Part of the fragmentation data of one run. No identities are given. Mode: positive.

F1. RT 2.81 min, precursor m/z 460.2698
strong (>30%): 415.216 460.269
medium (5-30%): 100.115 119.084 135.082 195.139 281.135 443.398
weak (<5%): 88.115 129.051 133.061 139.070 235.937 279.216 377.216 379.328 397.340 407.382 425.339 443.217

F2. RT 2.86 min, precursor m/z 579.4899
strong (>30%): 579.487
medium (5-30%): 534.282 543.483 561.486
weak (<5%): 59.062 100.113 119.086 120.089 121.095 133.063 173.131 185.118 251.197 264.129 265.130 265.224 279.241 280.222 307.266 319.262 387.349 399.210 405.359 405.384 419.356 435.379 459.221 519.248 519.301 525.466 533.283 543.461 544.443 544.473 561.546 562.404

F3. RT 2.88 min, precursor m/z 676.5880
strong (>30%): 616.179 676.589
medium (5-30%): 100.113 184.073
weak (<5%): 102.129 132.138 279.227 523.437 557.144 557.170 559.468 577.481 577.511 616.280 616.434

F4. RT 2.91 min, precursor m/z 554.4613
strong (>30%): 355.069 371.102 554.462
medium (5-30%): 207.030 223.064 267.000 281.051 537.145 537.437
weak (<5%): 133.087 297.080 327.198 341.016 419.183 420.185 519.142

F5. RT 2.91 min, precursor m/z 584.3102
strong (>30%): 539.256 584.317
medium (5-30%): 159.080 231.077 483.191
weak (<5%): 100.113 107.049 131.045 131.086 133.063 175.016 219.176 220.180 253.121 351.194 371.109 524.260 549.456 567.454 582.368

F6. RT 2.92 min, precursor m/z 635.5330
strong (>30%): 355.215 635.535
medium (5-30%): 59.062 337.210 553.254
weak (<5%): 532.261 553.227 553.278 617.461 618.177

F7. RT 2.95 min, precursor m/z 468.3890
strong (>30%): 415.357 468.395
medium (5-30%): 133.084 283.175 405.372 433.366 451.371
weak (<5%): 83.087 88.117 89.059 95.084 100.111 121.097 137.130 163.154 165.163 177.118 191.176 221.140 227.203 269.248 279.229 305.267 311.303 387.365 389.344 395.084 397.335 425.306 433.332 433.400 450.239 450.326 450.355 451.169 451.267

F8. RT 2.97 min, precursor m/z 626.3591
strong (>30%): 433.368 609.401 626.359
medium (5-30%): 88.114 167.069
weak (<5%): 88.077 100.113 345.254 522.184 539.251 566.095 566.364 608.185 609.433

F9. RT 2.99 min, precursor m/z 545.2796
strong (>30%): 229.002 435.170 545.278
medium (5-30%): 183.039 379.109
weak (<5%): 165.029

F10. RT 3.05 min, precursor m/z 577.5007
strong (>30%): 532.274 559.472
medium (5-30%): 119.086 120.088 263.126 264.132 398.199 405.368 412.177 463.382 517.352 531.269 541.462
weak (<5%): 133.064 133.100 135.078 237.162 243.106 279.230 293.243 308.119 397.197 405.387 411.184 435.344 441.370 447.357 449.356 457.159 461.369 477.398 478.192 478.209 517.211 536.229 568.875

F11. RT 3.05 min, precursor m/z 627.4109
strong (>30%): 219.172 434.379 610.394
medium (5-30%): 432.389 433.371 567.195
weak (<5%): 59.063 165.088 166.092 167.068 431.384 433.399 554.326 567.360 610.449

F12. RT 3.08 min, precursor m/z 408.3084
strong (>30%): 149.024 307.250 367.281 391.285 408.308
medium (5-30%): 81.020 121.035 167.031 178.121 195.122 206.149 220.169 221.177 250.181 266.176 279.164 350.306 373.331 390.976
weak (<5%): 71.087 88.111 94.024 100.111 149.045 164.101 192.138 193.136 209.030 236.160 250.166 278.217 325.198 325.228 373.301 391.309 406.288

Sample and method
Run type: pooled QC
Method: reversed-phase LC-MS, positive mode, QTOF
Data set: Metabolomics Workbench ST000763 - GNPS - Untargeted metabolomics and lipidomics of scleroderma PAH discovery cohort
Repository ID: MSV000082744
